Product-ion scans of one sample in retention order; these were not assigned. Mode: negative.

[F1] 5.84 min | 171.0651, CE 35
# m/z (Th),I(rel)
129.0907,5.2
154.9462,100.0
155.0452,7.2

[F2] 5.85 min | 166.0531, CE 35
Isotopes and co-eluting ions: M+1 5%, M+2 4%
# m/z (Th),I(rel)
79.9559,33.5
80.9637,2.9
166.0531,100.0

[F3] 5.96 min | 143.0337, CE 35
# m/z (Th),I(rel)
56.9944,100.0
60.9915,17.9
100.9840,31.8
101.0228,47.6
101.0593,79.8
102.0549,19.1

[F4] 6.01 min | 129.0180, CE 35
# m/z (Th),I(rel)
57.0332,16.8
58.9925,100.0
67.0175,30.3
68.9944,78.0
85.0282,13.3

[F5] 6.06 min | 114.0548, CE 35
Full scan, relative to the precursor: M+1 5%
# m/z (Th),I(rel)
66.0335,1.6
86.0233,0.7
112.0394,0.5
114.0547,100.0

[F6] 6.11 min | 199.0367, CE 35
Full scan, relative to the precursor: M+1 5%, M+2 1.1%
# m/z (Th),I(rel)
62.9627,100.0
80.9732,26.0
128.9955,13.9
199.0366,92.8

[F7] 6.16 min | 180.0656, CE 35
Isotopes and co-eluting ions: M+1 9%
# m/z (Th),I(rel)
72.0077,32.0
93.0332,27.0
119.0489,64.0
163.0388,100.0
180.0655,98.4

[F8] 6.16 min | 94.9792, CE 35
# m/z (Th),I(rel)
76.9686,100.0
94.9792,56.3

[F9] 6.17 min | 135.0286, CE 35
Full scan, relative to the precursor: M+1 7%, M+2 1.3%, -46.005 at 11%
# m/z (Th),I(rel)
72.9917,13.7
75.0073,100.0
117.0180,9.2
135.0285,74.0

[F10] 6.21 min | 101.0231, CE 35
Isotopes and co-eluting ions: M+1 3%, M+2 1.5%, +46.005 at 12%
# m/z (Th),I(rel)
56.9944,100.0
60.9917,55.6
99.0415,4.3

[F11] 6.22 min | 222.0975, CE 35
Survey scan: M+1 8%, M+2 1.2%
# m/z (Th),I(rel)
57.0332,8.1
59.0125,10.5
59.9839,9.4
60.9917,100.0
71.0125,12.4
73.0281,33.5
83.0122,5.2
87.0075,6.5
101.0230,34.3
130.0496,9.6

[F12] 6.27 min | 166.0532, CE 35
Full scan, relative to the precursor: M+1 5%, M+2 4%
# m/z (Th),I(rel)
79.9559,33.5
80.9638,3.2
166.0531,100.0

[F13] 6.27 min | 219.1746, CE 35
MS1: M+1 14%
# m/z (Th),I(rel)
219.0907,1.2
219.1747,100.0
219.2103,0.9
219.2472,0.5
219.2705,0.8

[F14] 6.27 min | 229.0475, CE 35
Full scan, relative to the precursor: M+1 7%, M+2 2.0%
# m/z (Th),I(rel)
62.9627,100.0
80.9731,5.4
199.0367,84.6
229.0476,62.0

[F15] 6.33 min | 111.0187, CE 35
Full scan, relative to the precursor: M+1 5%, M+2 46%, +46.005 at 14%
# m/z (Th),I(rel)
50.2252,8.2
54.9023,8.3
59.3327,7.3
67.0288,23.0
111.0187,100.0

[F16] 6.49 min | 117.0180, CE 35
# m/z (Th),I(rel)
52.0478,6.9
59.0123,7.0
60.9917,100.0
72.9684,45.5
73.0281,75.6
74.0235,15.0
74.9926,29.1
117.0184,14.3

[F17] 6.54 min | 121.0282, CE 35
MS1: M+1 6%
# m/z (Th),I(rel)
93.0331,7.1
94.9916,2.5
121.0281,100.0

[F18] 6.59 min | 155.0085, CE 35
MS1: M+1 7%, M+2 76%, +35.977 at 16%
# m/z (Th),I(rel)
68.0128,100.0
80.9153,4.6
98.0159,4.7
111.0186,84.7
112.0134,4.1
155.0094,30.8

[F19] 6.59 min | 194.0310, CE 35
# m/z (Th),I(rel)
52.0676,14.7
68.0127,100.0
146.0815,19.7
177.9279,19.7

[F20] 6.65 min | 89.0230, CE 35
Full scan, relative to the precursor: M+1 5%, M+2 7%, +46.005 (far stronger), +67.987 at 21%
# m/z (Th),I(rel)
59.0125,27.9
68.0389,7.1
72.9917,13.4
74.9894,100.0
75.9607,15.5
82.9988,9.2

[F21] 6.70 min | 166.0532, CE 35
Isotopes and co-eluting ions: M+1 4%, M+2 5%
# m/z (Th),I(rel)
79.9559,34.7
80.9638,3.4
122.0710,3.8
166.0531,100.0

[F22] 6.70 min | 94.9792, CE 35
# m/z (Th),I(rel)
76.9686,100.0
94.9792,59.6

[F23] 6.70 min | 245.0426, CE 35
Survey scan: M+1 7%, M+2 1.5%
# m/z (Th),I(rel)
60.9917,5.4
78.9576,36.2
152.9946,100.0
171.0052,51.8
245.0426,47.7

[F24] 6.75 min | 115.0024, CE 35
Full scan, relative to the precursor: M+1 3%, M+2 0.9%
# m/z (Th),I(rel)
71.0124,100.0
115.0023,9.8

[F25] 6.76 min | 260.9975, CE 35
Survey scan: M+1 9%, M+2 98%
# m/z (Th),I(rel)
78.9175,100.0
80.9154,19.1

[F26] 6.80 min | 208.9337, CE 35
# m/z (Th),I(rel)
59.0125,4.3
80.9154,100.0
87.0074,7.6
92.9266,14.5
101.0227,4.2
111.0802,4.0
127.0248,16.2
154.9459,9.9
172.9570,9.9
173.0806,8.3

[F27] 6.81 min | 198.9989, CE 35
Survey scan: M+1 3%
# m/z (Th),I(rel)
58.9925,20.6
62.9627,7.5
68.9943,26.4
78.9576,5.9
80.9154,8.9
96.9682,14.5
128.9955,100.0
146.9865,11.9

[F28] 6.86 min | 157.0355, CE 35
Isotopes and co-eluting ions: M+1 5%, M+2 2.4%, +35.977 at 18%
# m/z (Th),I(rel)
71.0236,11.2
80.9153,8.9
85.0393,46.2
96.9213,5.6
96.9678,5.6
97.0030,100.0
113.0598,21.8
114.0295,84.4
157.0360,6.8

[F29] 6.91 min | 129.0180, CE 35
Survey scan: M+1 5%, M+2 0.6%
# m/z (Th),I(rel)
50.9800,11.1
85.0283,18.9
87.0437,100.0
113.3870,15.6

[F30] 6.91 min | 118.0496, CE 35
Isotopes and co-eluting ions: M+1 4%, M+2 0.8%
# m/z (Th),I(rel)
72.0077,91.9
74.0233,100.0
118.0496,42.8

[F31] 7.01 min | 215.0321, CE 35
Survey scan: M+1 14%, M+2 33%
# m/z (Th),I(rel)
52.0446,12.5
78.9174,100.0
80.9155,25.7
89.0230,30.2
94.9235,28.8
101.0232,19.1
105.0907,18.4
113.9909,15.3
127.0751,16.9
135.0281,24.9

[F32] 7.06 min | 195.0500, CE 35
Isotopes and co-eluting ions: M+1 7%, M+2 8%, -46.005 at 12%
# m/z (Th),I(rel)
59.0125,6.9
71.0123,6.8
72.9918,4.8
75.0074,100.0
85.0280,6.4
85.0394,14.1
87.0073,8.5
89.0230,16.1
99.0071,4.7
107.0490,15.4
129.0178,18.8
135.0288,5.5
136.8763,9.1
141.0177,5.1
151.0394,13.3
152.0092,4.5
177.0396,24.8
195.0500,79.5

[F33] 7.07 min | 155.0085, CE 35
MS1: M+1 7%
# m/z (Th),I(rel)
68.0128,89.3
78.9576,3.6
80.9155,6.4
94.9234,14.0
96.9210,4.3
96.9682,5.5
111.0187,46.5
111.0299,17.5
111.0436,6.3
112.0030,4.5
155.0087,100.0

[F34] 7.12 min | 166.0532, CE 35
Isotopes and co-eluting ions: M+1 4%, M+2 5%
# m/z (Th),I(rel)
79.9559,33.5
80.9638,2.9
166.0531,100.0

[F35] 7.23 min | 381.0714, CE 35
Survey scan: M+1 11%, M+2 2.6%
# m/z (Th),I(rel)
62.9627,31.5
80.9733,8.0
124.0060,57.3
299.0896,12.7
317.1002,100.0
345.0508,4.5
363.0611,37.2

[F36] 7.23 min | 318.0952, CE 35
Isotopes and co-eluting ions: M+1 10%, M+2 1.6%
# m/z (Th),I(rel)
60.9917,25.6
78.9576,48.7
96.9681,8.8
122.9839,4.5
124.9995,37.5
152.9947,25.3
171.0052,100.0
181.0260,5.2
182.0575,12.2
197.0210,28.0
226.0478,10.9

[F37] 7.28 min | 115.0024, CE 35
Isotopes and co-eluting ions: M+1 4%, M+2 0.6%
# m/z (Th),I(rel)
71.0124,100.0
115.0023,9.6

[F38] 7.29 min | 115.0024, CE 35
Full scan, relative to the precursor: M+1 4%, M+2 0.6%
# m/z (Th),I(rel)
59.0125,13.4
60.9918,74.9
71.0125,7.4
71.0488,10.6
72.9682,28.6
73.0167,21.4
73.0281,100.0
74.9923,23.6
99.0073,8.4

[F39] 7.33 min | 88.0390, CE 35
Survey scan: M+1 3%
# m/z (Th),I(rel)
88.0188,1.4
88.0390,100.0
88.0623,1.7

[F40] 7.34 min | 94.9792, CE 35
# m/z (Th),I(rel)
76.9686,100.0
94.9792,56.8

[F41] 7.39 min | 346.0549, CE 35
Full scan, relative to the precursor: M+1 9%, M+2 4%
# m/z (Th),I(rel)
78.9577,100.0
96.9682,34.9
134.0459,13.0
150.9789,4.3

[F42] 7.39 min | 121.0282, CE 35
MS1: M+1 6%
# m/z (Th),I(rel)
78.9578,1.5
93.0333,8.0
94.9915,2.0
108.0202,1.9
121.0281,100.0

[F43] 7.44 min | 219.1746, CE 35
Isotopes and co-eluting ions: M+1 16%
# m/z (Th),I(rel)
219.1747,100.0
219.2197,1.4
219.2579,1.1

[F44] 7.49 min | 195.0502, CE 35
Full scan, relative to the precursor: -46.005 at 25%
# m/z (Th),I(rel)
59.0128,8.7
71.0126,14.6
72.9916,13.1
75.0073,100.0
80.9639,9.0
85.0284,12.7
87.0077,18.8
87.0474,6.3
89.0231,14.6
99.0075,13.9
107.0488,100.0
129.0180,58.7
151.0388,44.2
176.8954,12.6
177.0397,27.2
195.0498,84.1

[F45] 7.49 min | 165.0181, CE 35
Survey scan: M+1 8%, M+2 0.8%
# m/z (Th),I(rel)
68.9944,100.0
74.0225,4.3
79.9560,9.7
121.0278,6.6
123.0324,8.2

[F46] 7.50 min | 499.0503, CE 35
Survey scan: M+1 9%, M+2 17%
# m/z (Th),I(rel)
124.0060,100.0

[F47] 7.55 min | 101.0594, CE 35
# m/z (Th),I(rel)
57.0332,66.1
59.0125,100.0
59.0489,8.5
82.8326,6.0
87.8536,5.8

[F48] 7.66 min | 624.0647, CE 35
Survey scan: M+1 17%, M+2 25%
# m/z (Th),I(rel)
124.0060,100.0
249.0215,10.6

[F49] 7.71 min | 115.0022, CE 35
# m/z (Th),I(rel)
68.9944,9.5
71.0125,100.0
71.0488,16.6
115.0026,8.3

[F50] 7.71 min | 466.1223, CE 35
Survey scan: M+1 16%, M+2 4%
# m/z (Th),I(rel)
124.0060,100.0

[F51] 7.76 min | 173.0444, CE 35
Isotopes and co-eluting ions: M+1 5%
# m/z (Th),I(rel)
57.0330,5.1
71.0124,13.6
83.0488,8.7
85.0645,17.0
87.0077,6.3
99.0074,9.2
99.0438,8.4
102.0336,35.8
111.0075,77.3
111.0437,44.4
111.0803,8.4
129.0543,82.9
137.0230,5.4
154.9465,100.0
154.9585,17.5
155.0337,8.2
161.9701,9.7
173.0441,27.7

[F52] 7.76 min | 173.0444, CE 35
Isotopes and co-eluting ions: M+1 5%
# m/z (Th),I(rel)
59.0124,13.2
71.0127,13.5
85.0281,24.7
85.0647,30.1
87.0071,19.9
111.0436,16.8
113.0594,100.0
115.0387,32.9
122.0197,8.2
129.0541,56.5
131.0701,48.4
156.9427,12.7
157.0490,60.2

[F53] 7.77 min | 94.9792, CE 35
# m/z (Th),I(rel)
76.9686,100.0
94.9792,58.7

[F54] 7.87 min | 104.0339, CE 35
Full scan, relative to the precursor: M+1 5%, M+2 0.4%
# m/z (Th),I(rel)
60.0077,24.7
72.0077,93.4
74.0233,100.0
104.0339,65.5

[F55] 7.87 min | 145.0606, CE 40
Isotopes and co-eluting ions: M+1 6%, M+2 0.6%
# m/z (Th),I(rel)
85.0280,4.3
87.0073,6.9
102.0546,16.0
103.0580,100.0
129.0374,48.9

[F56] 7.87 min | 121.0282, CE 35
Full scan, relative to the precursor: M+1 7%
# m/z (Th),I(rel)
55.7368,1.4
59.8098,1.2
86.4903,1.6
93.0331,6.3
121.0282,100.0

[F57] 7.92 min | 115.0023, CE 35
# m/z (Th),I(rel)
60.9917,100.0
72.9683,41.9
73.0281,85.9
74.9926,28.1
99.9243,8.6

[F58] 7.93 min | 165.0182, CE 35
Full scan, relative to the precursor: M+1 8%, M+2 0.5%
# m/z (Th),I(rel)
68.9944,100.0
79.9559,12.9
121.0281,4.1
123.0334,5.2

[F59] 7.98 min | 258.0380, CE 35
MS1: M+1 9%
# m/z (Th),I(rel)
78.9579,6.2
102.0546,32.3
110.9842,6.9
124.0060,30.4
128.0338,29.5
146.0446,100.0

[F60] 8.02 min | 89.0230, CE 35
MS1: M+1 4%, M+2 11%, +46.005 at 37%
# m/z (Th),I(rel)
59.0124,32.4
61.9978,8.8
74.9894,100.0
75.9606,13.0

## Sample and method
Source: Mus musculus
Mass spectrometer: Thermo Q Exactive Orbitrap
Sample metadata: genotype: Akita diabetic dam; time: embryonic day 10; treatment: 13C-glucose infusion of dam for 3 hours; health: diabetic pregnancy (hyperglycemic); material: fetal heart
Title: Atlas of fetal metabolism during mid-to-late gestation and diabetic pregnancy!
